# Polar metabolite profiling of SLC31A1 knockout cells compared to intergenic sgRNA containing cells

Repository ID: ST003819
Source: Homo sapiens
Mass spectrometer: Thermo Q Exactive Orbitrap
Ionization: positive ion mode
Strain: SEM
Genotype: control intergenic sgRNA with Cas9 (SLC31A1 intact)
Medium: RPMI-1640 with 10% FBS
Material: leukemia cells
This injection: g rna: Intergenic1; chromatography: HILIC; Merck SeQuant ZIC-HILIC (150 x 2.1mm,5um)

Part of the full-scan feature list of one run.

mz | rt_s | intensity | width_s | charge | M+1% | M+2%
347.108 | 547 | 2.5e5 | 15 | - | - | -
305.086 | 547 | 2.2e5 | 14 | - | - | -
259.092 | 548 | 2.1e6 | 13 | - | - | -
148.060 | 548 | 1.6e6 | 9 | - | - | -
410.129 | 548 | 9.8e5 | 15 | - | - | -
166.071 | 548 | 8.0e5 | 11 | - | - | -
317.097 | 548 | 7.2e5 | 15 | - | - | -
344.097 | 548 | 6.8e5 | 18 | - | - | -
184.108 | 548 | 6.1e5 | 17 | - | - | -
382.134 | 548 | 5.6e5 | 17 | - | - | -
212.106 | 548 | 3.7e5 | 8 | - | - | -
307.113 | 548 | 3.4e5 | 13 | - | - | -
295.121 | 548 | 2.9e5 | 22 | - | - | -
211.019 | 548 | 2.6e5 | 12 | - | - | -
355.113 | 548 | 2.6e5 | 16 | - | - | -
436.144 | 548 | 2.5e5 | 15 | - | - | -
544.174 | 548 | 2.4e5 | 18 | - | - | -
264.071 | 548 | 2.4e5 | 17 | - | - | -
291.069 | 548 | 2.3e5 | 15 | - | - | -
389.118 | 548 | 2.2e5 | 14 | - | - | -
215.055 | 549 | 2.8e5 | 23 | - | - | -
88.039 | 549 | 2.8e5 | 15 | - | - | -
311.087 | 549 | 2.5e5 | 16 | - | - | -
237.108 | 549 | 2.4e5 | 20 | - | - | -
272.088 | 549 | 2.3e5 | 8 | - | - | -
248.035 | 550 | 2.2e6 | 9 | - | - | -
116.071 | 550 | 1.6e6 | 13 | - | - | -
323.094 | 550 | 1.2e6 | 15 | - | - | -
257.065 | 550 | 1.2e6 | 10 | - | - | -
270.108 | 550 | 7.8e5 | 10 | - | - | -
72.081 | 550 | 7.4e5 | 12 | - | - | -
300.119 | 550 | 7.0e5 | 9 | - | - | -
269.065 | 550 | 4.5e5 | 17 | - | - | -
317.047 | 550 | 4.3e5 | 16 | - | - | -
339.108 | 550 | 4.2e5 | 6 | - | - | -
354.139 | 550 | 3.6e5 | 17 | - | - | -
282.060 | 550 | 3.2e5 | 22 | - | - | -
192.050 | 550 | 2.7e5 | 12 | - | - | -
233.065 | 550 | 2.7e5 | 47 | - | - | -
293.134 | 550 | 2.2e5 | 15 | - | - | -
355.068 | 551 | 1.5e6 | 29 | 1 | 12 | -
228.196 | 551 | 4.6e5 | 82 | - | - | -
414.124 | 551 | 2.8e5 | 8 | - | - | -
279.159 | 551 | 2.3e5 | 39 | - | - | -
288.069 | 552 | 1.1e6 | 14 | - | - | -
360.140 | 552 | 7.1e5 | 10 | - | - | -
253.082 | 552 | 6.6e5 | 14 | - | - | -
128.082 | 552 | 2.7e5 | 9 | - | - | -
145.061 | 552 | 2.3e5 | 12 | - | - | -
371.041 | 554 | 2.5e5 | 15 | - | - | -
305.134 | 554 | 2.3e5 | 20 | - | - | -
130.044 | 555 | 1.3e6 | 7 | - | - | -
147.069 | 555 | 1.3e6 | 13 | - | - | -
130.043 | 555 | 1.2e6 | 13 | - | - | -
213.050 | 555 | 6.5e5 | 14 | - | - | -
229.118 | 555 | 4.2e5 | 14 | - | - | -
147.056 | 555 | 2.7e5 | 18 | - | - | -
121.062 | 555 | 2.4e5 | 5 | - | - | -
110.027 | 556 | 9.2e5 | 12 | - | - | -
130.038 | 556 | 2.6e5 | 9 | - | - | -
239.102 | 556 | 2.2e5 | 16 | - | - | -
130.010 | 557 | 1.2e6 | 7 | - | - | -
73.790 | 557 | 3.6e5 | 9 | - | - | -
542.069 | 558 | 5.6e5 | 12 | - | - | -
187.071 | 558 | 5.4e5 | 37 | - | - | -
358.164 | 558 | 3.6e5 | 10 | - | - | -
113.071 | 558 | 2.6e5 | 59 | - | - | -
73.065 | 558 | 2.4e5 | 21 | - | - | -
187.043 | 558 | 2.1e5 | 17 | - | - | -
219.061 | 559 | 1.1e6 | 12 | - | - | -
169.058 | 559 | 9.8e5 | 10 | - | - | -
235.634 | 559 | 6.4e5 | 10 | - | - | -
428.036 | 559 | 4.1e5 | 12 | - | - | -
201.051 | 560 | 2.1e6 | 10 | - | - | -
152.047 | 560 | 1.5e6 | 748 | - | - | -
183.040 | 560 | 9.7e5 | 9 | - | - | -
147.084 | 560 | 8.9e5 | 8 | - | - | -
368.118 | 560 | 8.2e5 | 17 | - | - | -
370.134 | 560 | 6.8e5 | 18 | - | - | -
444.113 | 560 | 6.5e5 | 17 | - | - | -
85.052 | 560 | 3.7e5 | 10 | - | - | -
193.037 | 560 | 3.3e5 | 12 | - | - | -
85.028 | 560 | 2.6e5 | 12 | - | - | -
293.145 | 560 | 2.3e5 | 6 | - | - | -
80.049 | 560 | 2.2e5 | 10 | - | - | -
524.057 | 560 | 2.1e5 | 9 | - | - | -
149.081 | 562 | 1.8e6 | 12 | - | - | -
302.087 | 562 | 1.5e6 | 29 | 1 | 11 | -
130.089 | 562 | 1.3e6 | 9 | - | - | -
147.123 | 562 | 1.1e6 | 9 | - | - | -
153.029 | 562 | 6.2e5 | 10 | - | - | -
243.061 | 562 | 5.1e5 | 14 | - | - | -
201.123 | 562 | 4.7e5 | 20 | - | - | -
130.058 | 562 | 4.2e5 | 12 | - | - | -
225.054 | 562 | 3.6e5 | 10 | - | - | -
231.061 | 562 | 3.2e5 | 14 | - | - | -
297.060 | 562 | 3.0e5 | 29 | - | - | -
344.076 | 562 | 2.4e5 | 6 | - | - | -
190.119 | 562 | 2.4e5 | 7 | - | - | -
315.070 | 563 | 1.1e6 | 17 | - | - | -
171.040 | 563 | 2.6e5 | 8 | - | - | -
117.066 | 563 | 2.6e5 | 14 | - | - | -
224.067 | 563 | 2.4e5 | 7 | - | - | -
206.102 | 564 | 1.9e6 | 22 | 1 | 11 | -
144.982 | 564 | 1.6e6 | 49 | - | - | -
95.060 | 564 | 2.5e5 | 38 | - | - | -
146.980 | 565 | 6.7e5 | 46 | - | - | -
167.048 | 565 | 5.3e5 | 12 | - | - | -
173.044 | 565 | 3.5e5 | 15 | - | - | -
148.004 | 565 | 3.2e5 | 12 | - | - | -
251.112 | 565 | 2.2e5 | 18 | - | - | -
191.164 | 566 | 2.8e5 | 39 | - | - | -
226.082 | 566 | 2.6e5 | 8 | - | - | -
135.102 | 566 | 2.5e5 | 31 | - | - | -
87.055 | 567 | 2.0e6 | 9 | - | - | -
361.182 | 567 | 1.4e6 | 10 | - | - | -
116.034 | 567 | 9.5e5 | 9 | - | - | -
261.108 | 567 | 8.0e5 | 13 | - | - | -
373.074 | 567 | 5.1e5 | 37 | - | - | -
212.087 | 567 | 4.0e5 | 17 | - | - | -
440.139 | 567 | 3.9e5 | 12 | - | - | -
483.145 | 567 | 2.9e5 | 5 | - | - | -
208.060 | 567 | 2.5e5 | 23 | - | - | -
210.097 | 567 | 2.4e5 | 26 | - | - | -
74.024 | 567 | 2.4e5 | 18 | - | - | -
209.056 | 567 | 2.3e5 | 21 | - | - | -
356.097 | 567 | 2.2e5 | 18 | - | - | -
316.102 | 568 | 1.8e6 | 13 | 1 | 16 | -
160.060 | 568 | 1.7e6 | 10 | - | - | -
473.119 | 568 | 7.2e5 | 10 | 1 | 21 | -
199.108 | 568 | 4.6e5 | 28 | - | - | -
135.055 | 568 | 2.4e5 | 14 | - | - | -
446.186 | 570 | 1.4e6 | 13 | 1 | 20 | -
198.040 | 570 | 7.1e5 | 14 | - | - | -
72.044 | 570 | 3.9e5 | 14 | - | - | -
304.113 | 570 | 2.8e5 | 18 | - | - | -
345.129 | 570 | 2.7e5 | 13 | - | - | -
311.087 | 570 | 2.5e5 | 23 | - | - | -
207.040 | 570 | 2.3e5 | 10 | - | - | -
342.103 | 571 | 1.3e6 | 14 | - | - | -
140.071 | 571 | 5.5e5 | 12 | - | - | -
393.102 | 571 | 4.4e5 | 23 | - | - | -
433.095 | 571 | 3.1e5 | 22 | - | - | -
225.050 | 571 | 3.0e5 | 6 | - | - | -
237.108 | 571 | 2.9e5 | 18 | - | - | -
212.104 | 571 | 2.9e5 | 13 | - | - | -
163.050 | 571 | 2.8e5 | 13 | - | - | -
166.097 | 571 | 2.1e5 | 38 | - | - | -
277.103 | 572 | 1.2e6 | 14 | - | - | -
394.134 | 572 | 1.1e6 | 16 | - | - | -
299.123 | 572 | 7.7e5 | 13 | - | - | -
376.123 | 572 | 6.8e5 | 21 | - | - | -
227.066 | 572 | 3.7e5 | 15 | - | - | -
285.069 | 572 | 3.4e5 | 8 | - | - | -
347.058 | 572 | 3.4e5 | 9 | - | - | -
221.085 | 572 | 2.5e5 | 13 | - | - | -
289.055 | 572 | 2.1e5 | 14 | - | - | -
277.055 | 573 | 5.6e5 | 10 | - | - | -
205.118 | 573 | 3.3e5 | 20 | - | - | -
256.093 | 573 | 2.7e5 | 14 | - | - | -
324.092 | 573 | 2.6e5 | 23 | - | - | -
359.108 | 573 | 2.5e5 | 22 | - | - | -
280.102 | 574 | 2.0e6 | 24 | 1 | 14 | -
86.060 | 574 | 1.9e6 | 12 | - | - | -
87.044 | 574 | 1.9e6 | 9 | - | - | -
228.050 | 574 | 1.7e6 | 13 | - | - | -
245.077 | 574 | 1.4e6 | 14 | - | - | -
145.061 | 574 | 6.5e5 | 12 | - | - | -
438.124 | 574 | 5.6e5 | 21 | - | - | -
171.029 | 574 | 5.3e5 | 10 | - | - | -
162.068 | 574 | 3.6e5 | 13 | - | - | -
223.092 | 574 | 3.2e5 | 15 | - | - | -
128.071 | 574 | 2.9e5 | 48 | - | - | -
456.134 | 574 | 2.1e5 | 13 | - | - | -
174.076 | 575 | 1.5e6 | 18 | - | - | -
101.060 | 575 | 1.3e6 | 14 | - | - | -
166.071 | 575 | 7.6e5 | 13 | - | - | -
100.076 | 575 | 7.6e5 | 8 | - | - | -
248.124 | 575 | 6.5e5 | 15 | - | - | -
346.113 | 575 | 6.1e5 | 18 | - | - | -
266.123 | 575 | 3.3e5 | 39 | - | - | -
168.138 | 575 | 2.7e5 | 59 | - | - | -
196.081 | 575 | 2.6e5 | 8 | - | - | -
162.020 | 575 | 2.2e5 | 12 | - | - | -
383.217 | 575 | 2.2e5 | 17 | - | - | -
327.071 | 577 | 6.6e5 | 21 | - | - | -
345.081 | 577 | 6.2e5 | 20 | - | - | -
484.166 | 577 | 2.6e5 | 20 | - | - | -
277.199 | 577 | 2.4e5 | 23 | - | - | -
191.066 | 578 | 1.5e6 | 13 | - | - | -
229.082 | 578 | 1.3e6 | 13 | - | - | -
363.092 | 578 | 1.3e6 | 20 | 1 | 15 | -
126.055 | 578 | 1.1e6 | 15 | - | - | -
177.066 | 578 | 6.4e5 | 10 | - | - | -
370.145 | 578 | 5.7e5 | 10 | - | - | -
164.034 | 578 | 5.3e5 | 14 | - | - | -
425.044 | 578 | 3.1e5 | 13 | - | - | -
195.076 | 578 | 2.7e5 | 13 | - | - | -
134.045 | 578 | 2.3e5 | 9 | - | - | -
194.066 | 578 | 2.3e5 | 7 | - | - | -
560.181 | 578 | 2.3e5 | 8 | - | - | -
403.134 | 578 | 2.3e5 | 20 | - | - | -
154.050 | 579 | 8.8e5 | 15 | - | - | -
403.084 | 579 | 6.5e5 | 17 | - | - | -
258.061 | 579 | 6.4e5 | 13 | - | - | -
222.037 | 579 | 6.2e5 | 7 | - | - | -
375.090 | 579 | 5.8e5 | 29 | - | - | -
97.028 | 579 | 5.7e5 | 14 | - | - | -
155.045 | 579 | 3.2e5 | 22 | - | - | -
329.049 | 579 | 2.2e5 | 12 | - | - | -
265.111 | 580 | 1.5e6 | 32 | - | - | -
273.108 | 580 | 1.1e6 | 12 | - | - | -
185.056 | 580 | 9.6e5 | 9 | - | - | -
115.039 | 580 | 9.5e5 | 12 | - | - | -
145.050 | 580 | 8.4e5 | 13 | - | - | -
196.060 | 580 | 5.0e5 | 12 | - | - | -
194.045 | 580 | 4.6e5 | 10 | - | - | -
136.039 | 580 | 3.2e5 | 17 | - | - | -
163.073 | 580 | 3.2e5 | 9 | - | - | -
347.108 | 580 | 2.9e5 | 20 | - | - | -
212.056 | 581 | 1.2e6 | 24 | - | - | -
366.102 | 581 | 7.9e5 | 17 | - | - | -
127.039 | 581 | 7.0e5 | 14 | - | - | -
279.118 | 581 | 6.6e5 | 12 | - | - | -
221.077 | 581 | 5.7e5 | 29 | - | - | -
108.065 | 581 | 2.4e5 | 17 | - | - | -
108.044 | 581 | 2.4e5 | 9 | - | - | -
150.076 | 582 | 1.3e6 | 10 | - | - | -
193.090 | 582 | 9.6e5 | 12 | - | - | -
191.102 | 582 | 8.7e5 | 13 | - | - | -
274.055 | 582 | 7.5e5 | 18 | - | - | -
146.081 | 582 | 6.8e5 | 25 | - | - | -
391.173 | 582 | 6.5e5 | 13 | - | - | -
358.076 | 582 | 4.2e5 | 13 | - | - | -
155.107 | 582 | 3.7e5 | 77 | - | - | -
360.092 | 582 | 3.4e5 | 20 | - | - | -
405.100 | 582 | 3.2e5 | 12 | - | - | -
256.045 | 582 | 3.2e5 | 20 | - | - | -
117.066 | 582 | 2.5e5 | 10 | - | - | -
328.065 | 583 | 7.1e5 | 16 | - | - | -
298.097 | 583 | 7.0e5 | 10 | - | - | -
330.129 | 583 | 6.8e5 | 13 | - | - | -
234.051 | 583 | 4.3e5 | 8 | - | - | -
307.113 | 583 | 3.3e5 | 20 | - | - | -
267.118 | 583 | 3.2e5 | 8 | - | - | -
224.076 | 583 | 2.6e5 | 5 | - | - | -
88.039 | 585 | 8.7e5 | 10 | - | - | -
122.071 | 585 | 3.8e5 | 23 | - | - | -
81.045 | 585 | 2.4e5 | 23 | - | - | -
110.057 | 586 | 1.1e6 | 11 | - | - | -
71.072 | 586 | 3.7e5 | 10 | - | - | -
107.053 | 586 | 3.5e5 | 20 | - | - | -
247.140 | 586 | 3.4e5 | 7 | - | - | -
144.048 | 586 | 3.4e5 | 32 | - | - | -
216.063 | 587 | 2.2e6 | 10 | - | - | -
184.098 | 587 | 1.5e6 | 15 | - | - | -
263.049 | 588 | 1.8e6 | 18 | - | - | -
184.046 | 588 | 1.6e6 | 9 | - | - | -
184.026 | 588 | 7.3e5 | 13 | - | - | -
140.011 | 588 | 5.9e5 | 17 | - | - | -
148.107 | 588 | 5.1e5 | 15 | - | - | -
166.026 | 589 | 1.1e6 | 16 | - | - | -
389.121 | 589 | 8.1e5 | 10 | - | - | -
129.139 | 589 | 5.3e5 | 24 | - | - | -
130.055 | 589 | 5.1e5 | 10 | - | - | -
202.977 | 589 | 4.1e5 | 20 | - | - | -
317.084 | 589 | 2.6e5 | 15 | - | - | -
339.107 | 590 | 1.5e6 | 9 | - | - | -
146.165 | 590 | 1.4e6 | 33 | - | - | -
71.073 | 590 | 8.1e5 | 10 | - | - | -
80.973 | 592 | 7.3e5 | 9 | - | - | -
166.063 | 592 | 6.2e5 | 15 | - | - | -
327.008 | 592 | 4.3e5 | 35 | - | - | -
353.096 | 592 | 3.9e5 | 7 | - | - | -
86.096 | 593 | 2.0e6 | 17 | - | - | -
136.064 | 593 | 1.4e6 | 14 | - | - | -
156.042 | 593 | 1.1e6 | 11 | - | - | -
148.055 | 593 | 1.0e6 | 5 | - | - | -
131.034 | 593 | 8.5e5 | 13 | - | - | -
85.048 | 593 | 7.5e5 | 11 | - | - | -
428.108 | 593 | 6.1e5 | 8 | - | - | -
85.028 | 593 | 5.7e5 | 23 | - | - | -
340.027 | 594 | 1.8e6 | 20 | - | - | -
277.055 | 594 | 7.0e5 | 13 | - | - | -
275.039 | 595 | 6.1e5 | 8 | - | - | -
152.034 | 595 | 2.4e5 | 139 | - | - | -
114.091 | 596 | 1.4e6 | 24 | - | - | -
219.098 | 596 | 4.5e5 | 48 | - | - | -
213.094 | 596 | 3.4e5 | 269 | - | - | -
137.064 | 597 | 1.5e6 | 7 | - | - | -
261.108 | 597 | 3.4e5 | 6 | - | - | -
159.076 | 598 | 2.0e6 | 11 | - | - | -
176.103 | 598 | 1.6e6 | 10 | - | - | -
118.050 | 598 | 1.5e6 | 14 | - | - | -
216.087 | 598 | 3.5e5 | 38 | - | - | -
403.085 | 598 | 2.5e5 | 18 | - | - | -
282.118 | 600 | 1.8e6 | 13 | 1 | 17 | -
222.029 | 600 | 1.4e6 | 29 | - | - | -
203.066 | 600 | 8.7e5 | 17 | - | - | -
284.032 | 600 | 6.2e5 | 18 | - | - | -
273.072 | 600 | 5.9e5 | 10 | - | - | -
164.055 | 600 | 4.8e5 | 23 | - | - | -
138.065 | 600 | 4.7e5 | 10 | - | - | -
231.050 | 600 | 4.5e5 | 6 | - | - | -
301.103 | 600 | 4.4e5 | 13 | - | - | -
276.107 | 600 | 4.2e5 | 60 | - | - | -
319.113 | 600 | 4.0e5 | 55 | - | - | -
273.108 | 600 | 3.7e5 | 40 | - | - | -
187.126 | 600 | 3.7e5 | 71 | - | - | -
331.113 | 600 | 2.7e5 | 55 | - | - | -
688.133 | 601 | 1.2e6 | 12 | - | - | -
203.055 | 601 | 9.1e5 | 13 | - | - | -
71.073 | 601 | 4.4e5 | 7 | - | - | -
346.113 | 601 | 3.2e5 | 9 | - | - | -
345.106 | 601 | 3.1e5 | 5 | - | - | -
217.032 | 601 | 3.0e5 | 7 | - | - | -
191.102 | 601 | 2.7e5 | 10 | - | - | -
148.080 | 601 | 2.5e5 | 14 | - | - | -
462.063 | 601 | 2.3e5 | 8 | - | - | -
185.044 | 602 | 1.8e6 | 10 | - | - | -
184.005 | 602 | 1.8e6 | 8 | - | - | -
256.081 | 602 | 5.2e5 | 20 | - | - | -
375.090 | 602 | 4.9e5 | 17 | - | - | -
116.034 | 602 | 4.7e5 | 10 | - | - | -
239.066 | 602 | 3.5e5 | 9 | - | - | -
710.114 | 602 | 3.0e5 | 12 | - | - | -
265.103 | 602 | 2.7e5 | 8 | - | - | -
213.087 | 602 | 2.2e5 | 25 | - | - | -
139.055 | 603 | 1.6e6 | 8 | - | - | -
527.051 | 603 | 1.0e6 | 14 | 1 | 16 | -
370.134 | 603 | 4.8e5 | 20 | - | - | -
233.076 | 603 | 4.6e5 | 15 | - | - | -
92.046 | 603 | 3.0e5 | 8 | - | - | -
146.045 | 603 | 2.9e5 | 28 | - | - | -
168.029 | 603 | 2.4e5 | 9 | - | - | -
327.071 | 603 | 2.3e5 | 21 | - | - | -
88.039 | 604 | 9.3e5 | 10 | - | - | -
221.085 | 604 | 6.1e5 | 20 | - | - | -
192.050 | 604 | 5.8e5 | 18 | - | - | -
306.074 | 604 | 3.7e5 | 10 | - | - | -
223.101 | 604 | 3.5e5 | 24 | - | - | -
213.123 | 604 | 2.6e5 | 22 | - | - | -
298.092 | 604 | 2.5e5 | 10 | - | - | -
157.061 | 604 | 2.4e5 | 35 | - | - | -
376.026 | 604 | 2.1e5 | 9 | - | - | -
468.134 | 604 | 2.1e5 | 13 | - | - | -
215.016 | 605 | 1.7e6 | 8 | - | - | -
202.071 | 605 | 1.5e6 | 55 | - | - | -
184.142 | 605 | 1.1e6 | 8 | - | - | -
173.021 | 605 | 9.2e5 | 8 | - | - | -
279.118 | 605 | 8.8e5 | 18 | - | - | -
166.062 | 605 | 8.7e5 | 21 | - | - | -
404.118 | 605 | 5.0e5 | 14 | - | - | -
399.085 | 605 | 4.9e5 | 9 | - | - | -
286.103 | 605 | 4.4e5 | 9 | - | - | -
210.061 | 605 | 4.2e5 | 10 | - | - | -
405.100 | 605 | 3.9e5 | 13 | - | - | -
303.118 | 605 | 3.8e5 | 14 | - | - | -
166.013 | 605 | 3.8e5 | 10 | - | - | -
173.056 | 605 | 3.3e5 | 16 | - | - | -
196.060 | 605 | 2.7e5 | 20 | - | - | -
406.134 | 605 | 2.2e5 | 54 | - | - | -
275.087 | 606 | 1.9e6 | 12 | - | - | -
246.097 | 606 | 5.1e5 | 36 | - | - | -
324.129 | 606 | 2.2e5 | 40 | - | - | -
310.113 | 608 | 1.1e6 | 23 | - | - | -
214.035 | 608 | 1.0e6 | 13 | - | - | -
366.083 | 608 | 5.6e5 | 7 | - | - | -
224.055 | 608 | 3.1e5 | 23 | - | - | -
90.091 | 608 | 2.7e5 | 14 | - | - | -
140.071 | 608 | 2.2e5 | 14 | - | - | -
414.124 | 608 | 2.1e5 | 7 | - | - | -
263.076 | 609 | 5.8e5 | 9 | - | - | -
277.103 | 609 | 5.7e5 | 12 | - | - | -
74.023 | 609 | 4.6e5 | 28 | - | - | -
183.113 | 609 | 3.3e5 | 21 | - | - | -
243.050 | 610 | 5.8e5 | 13 | - | - | -
284.076 | 610 | 5.5e5 | 76 | - | - | -
301.053 | 610 | 5.3e5 | 14 | - | - | -
257.077 | 610 | 4.5e5 | 10 | - | - | -
279.071 | 610 | 3.8e5 | 12 | - | - | -
212.104 | 610 | 3.6e5 | 20 | - | - | -
287.159 | 610 | 3.2e5 | 13 | - | - | -
307.113 | 610 | 2.9e5 | 70 | - | - | -
303.082 | 610 | 2.6e5 | 17 | - | - | -
313.102 | 610 | 2.5e5 | 15 | - | - | -
373.087 | 610 | 2.2e5 | 7 | - | - | -
276.090 | 610 | 2.1e5 | 8 | - | - | -
234.077 | 611 | 1.8e6 | 35 | - | - | -
321.053 | 611 | 1.0e6 | 13 | - | - | -
175.071 | 611 | 7.1e5 | 15 | - | - | -
269.077 | 611 | 7.1e5 | 10 | - | - | -
130.159 | 611 | 3.8e5 | 222 | - | - | -
373.123 | 611 | 2.5e5 | 30 | - | - | -
361.124 | 611 | 2.3e5 | 50 | - | - | -
426.103 | 611 | 2.1e5 | 22 | - | - | -
489.114 | 612 | 7.3e5 | 10 | 1 | 25 | -
166.128 | 612 | 6.9e5 | 10 | - | - | -
277.150 | 612 | 6.9e5 | 12 | - | - | -
393.102 | 612 | 3.8e5 | 31 | - | - | -
